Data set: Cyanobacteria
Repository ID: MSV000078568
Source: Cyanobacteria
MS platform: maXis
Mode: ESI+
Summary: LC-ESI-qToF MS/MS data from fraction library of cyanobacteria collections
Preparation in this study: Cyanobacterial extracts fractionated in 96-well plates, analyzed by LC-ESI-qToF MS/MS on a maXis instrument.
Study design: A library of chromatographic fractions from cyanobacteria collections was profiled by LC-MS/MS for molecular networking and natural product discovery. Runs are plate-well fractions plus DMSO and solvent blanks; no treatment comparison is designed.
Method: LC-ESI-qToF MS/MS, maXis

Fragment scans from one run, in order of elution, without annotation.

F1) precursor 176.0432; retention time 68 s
158.956 6
158.119 5
158.079 5
149.967 7
148.007 7
147.003 6
146.006 36
138.996 6
138.961 6
137.997 19
137.001 100
136.972 6
136.881 8
134.976 6
132.956 6
132.001 7
125.017 7
117.000 7
116.003 33
108.996 7
106.999 95
101.003 34
100.074 13
98.993 12
97.994 62
92.063 6

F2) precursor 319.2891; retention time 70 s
317.203 5
268.932 5
262.006 6
258.996 6
258.945 5
244.966 5
244.104 6
242.986 12
242.146 8
240.985 41
239.108 5
238.926 5
236.943 5
233.027 5
225.903 5
219.179 5
198.990 5
188.127 5
180.982 20
173.129 6
170.978 5
164.974 5
164.925 5
163.976 5
162.972 100
155.997 6
149.957 5
139.882 5
118.945 5
116.967 7

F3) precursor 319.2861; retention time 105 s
317.205 6
317.167 6
317.135 6
316.232 6
288.964 5
267.781 5
266.847 5
260.003 6
258.998 4
247.896 5
244.007 7
243.867 5
242.979 10
242.865 5
242.245 5
242.010 7
241.987 9
241.156 7
241.075 6
240.987 72
240.063 6
210.857 6
203.996 7
196.952 5
184.977 6
180.983 14
166.971 5
164.972 8
163.978 11
162.973 100
151.979 7
54.050 6

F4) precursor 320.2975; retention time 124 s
316.911 7
270.928 8
259.999 5
256.150 6
243.913 5
241.991 11
241.108 6
240.986 27
209.982 7
209.092 7
180.984 23
169.956 7
164.981 7
163.975 6
162.971 100
159.202 5
147.950 7
147.116 6
142.089 8
138.979 7
137.097 8
135.024 5

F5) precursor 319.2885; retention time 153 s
317.255 5
317.206 11
281.235 6
280.908 6
262.044 6
257.968 6
242.996 5
241.991 6
240.985 68
240.034 5
207.013 8
180.984 10
179.963 6
173.901 5
163.972 6
162.972 100
146.998 7
142.162 6

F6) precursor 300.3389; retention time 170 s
298.235 49
286.125 44
285.288 56
283.171 52
281.175 45
280.105 49
267.175 51
264.246 67
263.086 51
260.137 56
257.973 53
257.246 81
252.086 46
250.097 43
239.018 64
236.095 47
235.162 100
235.102 55
232.049 43
223.134 54
223.002 56
220.102 51
219.100 45
209.112 57
176.050 55
175.114 43
172.134 59
166.120 65
162.973 90
155.989 57
154.126 86
141.149 49
140.144 62
133.975 44
127.149 48
119.086 57

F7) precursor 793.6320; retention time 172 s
791.889 91
761.449 78
748.337 85
748.244 91
700.528 72
677.315 72
640.857 78
630.121 83
583.519 74
573.015 89
538.190 76
534.370 80
533.358 83
522.226 72
515.083 81
495.287 72
493.115 72
475.306 83
472.884 93
458.280 78
446.307 76
434.195 100
424.980 91
417.075 70
408.017 74
405.115 85
398.001 96
394.855 78
390.144 83
379.014 94
359.826 85
359.078 72
357.135 78
317.177 78
289.186 100
213.192 89

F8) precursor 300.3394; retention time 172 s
298.197 46
298.162 55
298.111 64
297.922 46
291.757 54
285.083 46
283.170 47
283.094 54
282.103 39
264.084 38
259.108 39
259.045 40
257.081 38
254.239 48
251.130 45
240.988 53
235.163 49
224.997 41
221.110 43
219.100 100
213.044 44
210.092 44
183.114 45
181.043 40
179.960 67
172.131 93
167.143 54
166.942 52
162.973 41
154.999 38
154.126 73
152.016 39
141.057 48
140.142 86
129.070 44

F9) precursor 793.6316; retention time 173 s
791.155 68
781.229 55
767.517 76
717.233 56
690.373 51
673.381 58
671.375 52
652.115 48
637.410 62
628.339 48
581.310 61
563.404 51
543.280 49
535.170 48
529.706 60
520.585 48
518.508 49
496.253 50
480.190 100
476.321 50
455.103 55
431.156 49
422.890 52
404.214 48
403.275 49
385.155 49
363.174 49
337.258 63
329.118 48
327.124 48
313.167 62
305.147 52
287.058 50
261.085 54
221.157 58
162.067 51

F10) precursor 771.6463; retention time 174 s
741.446 12
740.461 34
739.456 44
613.358 7
560.333 17
559.328 40
555.296 15
545.327 8
497.266 14
496.261 25
482.235 10
464.233 16
450.216 7
422.304 12
413.161 7
375.196 7
374.190 9
356.174 8
333.231 8
293.188 7
292.187 14
278.169 8
260.163 23
206.083 9
205.125 7
205.078 75
192.136 6
189.055 18
188.051 100
186.146 9
172.137 10
170.116 29
156.133 7
154.120 16
138.087 26
123.079 12

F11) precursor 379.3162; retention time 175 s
377.236 10
377.155 10
376.225 6
374.184 16
364.724 7
364.227 13
363.723 24
363.222 35
354.717 7
344.067 6
331.182 8
313.085 7
280.166 20
277.194 9
273.162 12
251.124 7
245.198 7
231.052 7
219.172 7
213.159 15
206.081 10
205.079 68
199.144 33
189.057 9
188.051 100
186.151 17
185.164 12
181.126 9
176.144 7
175.081 6
171.149 17
170.118 16
168.103 7
154.120 9
145.098 6
138.090 9

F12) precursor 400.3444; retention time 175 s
398.711 31
398.223 46
397.740 29
393.945 30
393.744 30
392.773 33
392.741 25
392.240 65
384.761 26
384.242 40
372.182 39
368.244 29
345.172 24
332.030 28
326.037 27
309.238 30
279.059 25
276.191 24
267.202 23
261.960 32
245.117 24
241.195 29
239.137 28
227.179 26
213.167 28
205.083 44
193.069 28
188.051 100
170.114 68
155.095 28
154.118 44
144.102 34
131.052 27
115.123 24
114.125 92
98.059 27

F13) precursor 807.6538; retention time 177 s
803.852 59
779.435 56
777.552 55
771.488 92
761.137 60
737.425 52
735.390 99
708.378 53
699.655 52
680.375 100
636.282 75
593.184 61
588.975 52
582.334 52
581.081 55
577.298 81
564.223 52
561.259 57
547.386 96
536.365 51
512.054 55
488.294 57
487.388 72
468.171 56
466.158 51
421.244 53
404.160 52
402.873 61
393.249 53
377.268 55
377.208 52
322.174 72
311.112 77
254.159 59
165.097 60
125.096 75

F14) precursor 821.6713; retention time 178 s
816.307 100
792.103 84
786.373 68
784.192 77
749.406 72
699.618 68
690.366 68
647.328 70
644.026 74
626.391 89
585.556 86
582.219 79
573.779 68
567.201 68
565.429 77
556.089 77
551.163 77
548.378 82
540.040 75
484.563 81
479.251 77
475.125 68
447.272 86
440.200 93
408.209 68
401.126 74
361.044 86
343.158 96
322.950 86
320.191 77
315.084 81
308.174 67
295.141 67
210.136 82
166.068 68
158.960 91

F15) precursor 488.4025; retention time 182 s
486.214 100
478.202 68
473.284 60
472.743 68
470.296 79
469.184 56
431.138 55
428.085 57
426.115 55
421.678 57
415.274 60
413.268 70
412.222 65
409.217 61
406.198 70
401.154 56
389.097 65
388.175 56
386.745 62
386.240 86
370.111 68
362.202 61
338.171 60
314.241 57
296.217 92
274.101 66
259.091 65
258.991 58
201.072 57
199.110 55
188.050 95
187.106 57
173.096 56
133.102 73
123.084 62
113.105 53

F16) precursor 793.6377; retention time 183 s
791.457 28
789.500 31
767.490 53
690.375 36
581.311 100
533.374 55
496.267 31
441.200 28
218.146 44
207.148 37
205.074 40
188.054 63
154.125 28
144.937 28

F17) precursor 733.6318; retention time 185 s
703.464 39
702.451 44
701.445 64
651.025 23
628.730 20
626.133 22
620.023 29
565.747 22
553.396 24
549.026 21
539.315 21
521.327 25
518.303 28
517.298 27
507.257 22
489.304 23
474.341 22
459.249 29
458.255 46
386.252 25
355.196 20
345.108 23
337.183 43
336.182 100
325.150 25
188.123 36
186.144 35
170.121 34
169.105 25
155.130 24
154.122 44
139.096 24
138.124 20
138.089 40
110.097 35
100.079 23

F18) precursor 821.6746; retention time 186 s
806.625 40
754.525 38
753.541 48
751.368 36
750.418 44
749.401 95
714.142 43
698.608 41
691.143 36
690.366 100
683.880 36
654.258 40
649.345 49
593.185 35
583.689 47
581.313 45
563.307 38
561.419 78
561.386 39
554.748 37
552.210 38
510.165 35
483.119 36
460.795 36
458.180 36
410.115 45
393.198 42
383.149 36
355.653 43
342.912 38
322.132 36
311.084 40
262.158 36
252.072 37
224.098 45
179.008 38

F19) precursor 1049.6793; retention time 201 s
1036.455 10
1035.450 14
1034.446 41
1033.445 89
1032.444 53
1031.446 84
864.341 10
862.333 11
607.378 10
467.117 33
466.114 30
465.123 15
464.115 45
438.238 13
437.235 23
419.227 12
389.090 29
387.089 12
354.048 9
352.059 16
292.164 17
273.171 13
271.166 15
269.132 13
268.128 51
264.168 23
229.999 31
227.999 25
210.129 15
209.127 100
196.112 9
182.135 14
181.134 47
170.116 16
167.078 10
153.139 10

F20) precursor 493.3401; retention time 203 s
491.156 60
480.197 82
479.243 59
479.186 59
455.216 71
439.362 60
431.766 66
425.507 62
422.671 66
419.714 70
418.708 77
412.862 60
404.669 86
404.241 88
399.249 63
397.206 60
386.244 71
376.239 64
373.730 62
369.162 62
367.257 59
327.155 58
324.081 58
293.063 100
264.879 58
240.024 69
228.972 78
223.093 69
222.122 95
215.119 71
203.108 63
191.058 59
190.058 59
188.052 60
123.079 69
90.983 59

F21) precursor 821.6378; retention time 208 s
804.470 84
803.454 76
797.759 65
789.451 58
781.455 59
684.921 63
654.986 59
627.054 58
601.951 61
581.422 58
581.312 100
550.281 59
533.203 59
528.948 69
513.036 65
496.299 84
494.899 68
466.171 62
465.278 69
431.203 65
403.237 58
361.846 61
361.097 62
355.237 61
353.132 65
331.050 58
300.105 79
296.873 66
260.145 61
237.153 66
235.037 58
226.949 61
167.057 63
136.976 59
109.064 73
96.086 72

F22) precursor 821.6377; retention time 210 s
821.631 53
803.453 100
799.362 28
789.452 27
775.207 23
771.383 24
763.868 24
761.016 24
750.965 26
743.430 25
714.057 22
702.406 36
680.376 46
679.661 28
582.315 23
581.314 78
580.161 28
550.878 25
549.152 29
536.287 22
534.132 32
521.550 35
517.137 23
507.207 30
489.178 25
483.237 25
467.182 33
452.333 22
430.220 34
423.056 22
415.205 24
326.115 26
313.264 27
298.229 25
223.139 22
205.093 23

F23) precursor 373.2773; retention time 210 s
371.185 100
358.277 47
358.219 100
329.143 68
327.144 69
321.168 51
310.944 58
307.151 49
293.209 56
292.191 87
278.195 45
271.120 44
258.956 55
258.137 56
257.118 70
240.230 66
229.077 43
225.178 49
223.096 53
214.961 46
214.917 72
213.098 43
212.071 51
209.206 53
205.118 48
188.052 48
182.101 45
180.989 46
173.059 48
169.007 58
159.120 51
151.057 51
137.017 47
123.024 49
105.071 65
97.014 57

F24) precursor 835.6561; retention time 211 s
833.474 67
825.665 67
820.276 62
813.509 61
804.835 100
775.801 77
763.792 69
760.089 79
745.473 59
729.310 64
722.351 62
707.865 92
706.357 64
697.804 67
697.342 84
680.414 61
565.132 62
466.241 59
447.210 82
441.308 61
429.024 90
428.213 71
417.219 59
377.077 92
357.179 66
354.296 75
319.114 66
305.219 71
280.273 82
277.054 66
256.088 62
247.143 61
206.080 77
205.073 74
165.011 77
154.124 89

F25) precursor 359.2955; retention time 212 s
357.652 43
357.197 100
336.059 39
321.289 42
321.118 39
319.181 45
318.129 40
315.197 39
312.082 36
307.089 39
301.075 48
300.288 39
290.995 46
285.074 39
282.048 47
281.137 41
273.103 45
272.804 44
272.203 39
271.160 39
265.164 42
247.130 36
236.013 54
227.111 39
225.121 38
193.082 36
188.055 39
186.103 40
175.144 41
163.142 36
162.015 47
135.114 41
135.072 35
134.978 44
122.066 40
116.969 47

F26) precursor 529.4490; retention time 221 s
527.370 80
527.262 75
517.748 89
515.333 78
513.302 75
496.729 76
493.200 89
489.042 100
470.720 87
467.134 76
461.201 91
460.778 82
444.268 87
428.476 76
421.244 84
415.233 76
409.133 98
407.171 80
403.253 75
388.916 96
383.745 89
369.667 76
362.672 80
361.706 78
348.733 91
335.100 75
329.145 85
315.169 73
295.196 73
285.242 85
283.943 85
258.911 76
239.164 85
189.055 95
181.085 91
139.000 82

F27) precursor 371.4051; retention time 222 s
369.212 7
369.139 6
363.146 5
361.197 4
360.701 6
356.156 6
328.174 7
310.933 5
293.202 5
290.170 5
270.272 5
269.267 33
268.262 100
259.930 6
253.129 5
253.072 5
252.047 5
245.141 7
232.958 5
218.906 6
214.916 5
213.075 6
210.064 7
202.870 6
197.028 5
194.095 5
191.068 6
171.034 7
170.927 5
167.142 6
157.166 5
144.990 5
139.030 6
136.073 6
107.086 5
80.907 8

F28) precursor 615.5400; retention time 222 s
613.410 47
613.347 100
612.217 51
589.670 47
587.305 64
579.451 55
578.393 58
565.230 69
562.277 50
555.169 64
554.209 70
550.785 53
542.238 58
540.900 72
537.128 49
535.190 47
498.198 50
496.130 85
472.132 55
457.417 47
447.150 57
429.077 58
408.718 53
399.254 55
392.393 54
391.231 70
372.949 47
372.146 55
321.182 72
307.088 49
250.923 54
235.125 61
197.134 55
175.110 51
156.102 66
145.105 55

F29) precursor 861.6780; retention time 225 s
859.967 47
857.338 50
844.584 50
840.448 47
830.514 46
819.435 47
817.460 100
807.478 46
775.034 49
767.270 55
746.917 51
746.797 63
746.422 46
738.439 67
735.388 51
708.457 51
706.345 47
690.515 61
601.379 49
583.861 63
533.925 47
507.309 47
502.270 49
492.802 47
485.176 49
425.150 51
394.200 50
375.220 62
370.275 49
359.163 61
355.146 46
311.154 50
288.917 47
206.200 63
206.080 51
188.054 75

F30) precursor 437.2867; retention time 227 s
435.042 33
419.734 40
419.280 39
403.208 34
387.053 33
368.126 38
363.164 39
361.202 37
360.065 34
358.929 56
357.208 34
337.197 39
337.095 36
327.723 33
325.031 40
319.195 46
314.205 35
311.663 41
301.040 40
300.995 36
299.305 40
266.068 32
257.976 39
212.091 37
208.139 37
205.075 35
189.057 32
188.051 58
170.116 100
141.072 40
133.100 34
123.046 33
106.950 32
87.945 41
81.916 43
53.014 32

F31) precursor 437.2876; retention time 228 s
421.227 32
420.733 34
418.165 33
417.234 31
406.222 34
374.002 34
372.288 36
357.207 36
354.156 29
328.909 34
319.169 34
303.122 100
301.927 32
292.926 31
292.748 32
291.150 30
282.901 65
277.136 34
255.165 33
254.139 30
251.014 34
238.094 35
225.115 34
212.088 35
203.096 28
197.115 32
188.049 29
184.094 30
182.061 31
173.098 28
165.161 31
157.121 31
140.083 28
133.102 41
126.089 30
109.028 34

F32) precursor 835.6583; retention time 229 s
833.383 34
818.469 71
808.477 66
807.482 62
795.487 42
751.459 34
647.807 37
636.853 36
635.753 32
581.311 48
560.333 39
559.328 63
549.283 52
517.324 44
496.260 37
466.175 35
465.245 39
453.157 58
439.215 39
437.185 70
426.225 39
424.316 32
419.248 40
361.107 32
303.118 45
292.194 61
288.924 53
282.181 32
237.160 100
205.081 63
188.056 48
187.997 38
182.116 34
166.121 32
154.119 88
121.065 36

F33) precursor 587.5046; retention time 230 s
585.193 38
565.793 48
546.942 43
524.138 41
512.265 40
506.251 42
494.238 43
452.891 41
445.224 48
438.202 48
437.187 100
433.221 38
426.147 40
420.080 51
377.095 43
361.232 44
360.926 56
339.265 40
229.073 54
173.081 82
166.088 54
160.118 64
115.037 42

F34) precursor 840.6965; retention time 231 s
838.482 23
837.472 89
836.482 100
801.275 11
763.488 13
743.332 11
714.407 14
693.352 10
690.463 12
622.195 13
620.677 13
602.439 10
559.347 17
496.259 50
479.416 12
464.227 26
437.190 19
427.179 10
422.339 12
412.254 11
399.210 10
369.177 14
309.219 10
292.198 14
289.185 11
281.183 12
260.160 17
255.194 13
253.188 27
237.159 61
234.195 12
206.078 10
205.080 32
188.048 24
154.118 25
138.094 12

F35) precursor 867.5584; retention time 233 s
864.490 10
848.978 4
839.490 4
818.923 4
811.106 3
809.712 3
765.380 4
749.415 3
701.466 3
605.259 4
573.235 4
551.289 4
532.284 4
467.280 3
458.189 4
456.168 4
455.163 12
454.168 24
453.238 4
453.168 100
452.188 4
438.183 4
437.193 7
407.194 5
372.150 3
307.112 4
273.146 4
265.163 5
194.081 4

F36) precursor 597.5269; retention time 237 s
569.775 20
555.234 20
541.140 23
538.247 23
522.426 21
519.161 19
519.079 22
455.303 22
441.281 100
439.164 19
427.232 24
425.276 31
419.004 24
417.120 21
399.293 24
387.182 20
375.042 25
371.179 18
363.057 19
348.182 27
332.859 21
324.016 25
309.204 25
305.110 20
297.047 24
288.920 20
276.097 20
273.142 22
271.143 20
233.072 20
224.751 30
209.047 23
185.080 27
177.063 18
162.931 26
110.017 23

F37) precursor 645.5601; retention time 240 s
645.561 24
643.493 41
642.519 31
633.732 29
625.746 36
601.001 31
600.471 100
599.460 92
598.959 32
581.449 21
579.363 50
566.142 31
546.443 32
469.997 29
430.206 32
427.169 38
420.091 31
398.065 41
369.979 42
362.200 31
358.268 34
357.260 45
340.166 45
334.163 30
307.126 37
296.245 29
295.160 33
276.232 43
259.124 30
257.148 30
247.154 30
212.116 31
194.108 34
157.068 35
115.080 41

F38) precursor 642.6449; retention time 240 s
635.261 30
601.469 27
600.467 68
599.459 79
588.958 29
582.456 28
581.449 26
580.901 28
573.324 25
572.309 25
567.521 25
564.103 24
548.953 32
517.054 29
500.816 27
499.151 25
490.246 40
479.236 25
467.180 34
430.978 24
358.283 25
343.150 31
339.256 25
334.039 25
331.223 23
295.163 31
294.242 32
283.168 31
281.169 25
275.158 28
246.135 25
200.135 26
189.161 28
123.118 28
115.086 100
110.082 29

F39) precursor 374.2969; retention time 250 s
358.263 31
344.211 51
327.847 30
325.226 30
320.185 43
317.056 30
295.970 35
288.171 37
282.193 36
278.312 41
277.105 35
259.129 33
239.181 31
233.114 50
210.112 34
209.112 31
199.063 30
189.133 31
186.088 31
171.126 41
165.053 36
164.080 41
161.094 100
159.926 33
159.078 51
157.097 51
145.075 43
143.078 30
138.039 33
135.081 30
130.076 31
127.026 41
119.085 39
116.072 43
107.049 55
97.011 33

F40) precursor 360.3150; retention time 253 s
353.694 41
343.230 68
340.070 46
338.867 46
328.255 51
328.209 100
312.020 41
300.910 49
294.210 46
292.948 41
286.108 43
281.061 42
278.903 42
265.190 44
232.121 43
226.954 41
200.884 40
195.135 42
187.048 50
183.117 44
180.084 48
173.134 42
166.064 46
165.073 41
160.017 54
153.061 40
152.065 49
149.113 43
134.096 90
131.082 47
131.059 56
128.985 40
119.084 79
118.947 41
117.065 47
97.022 53
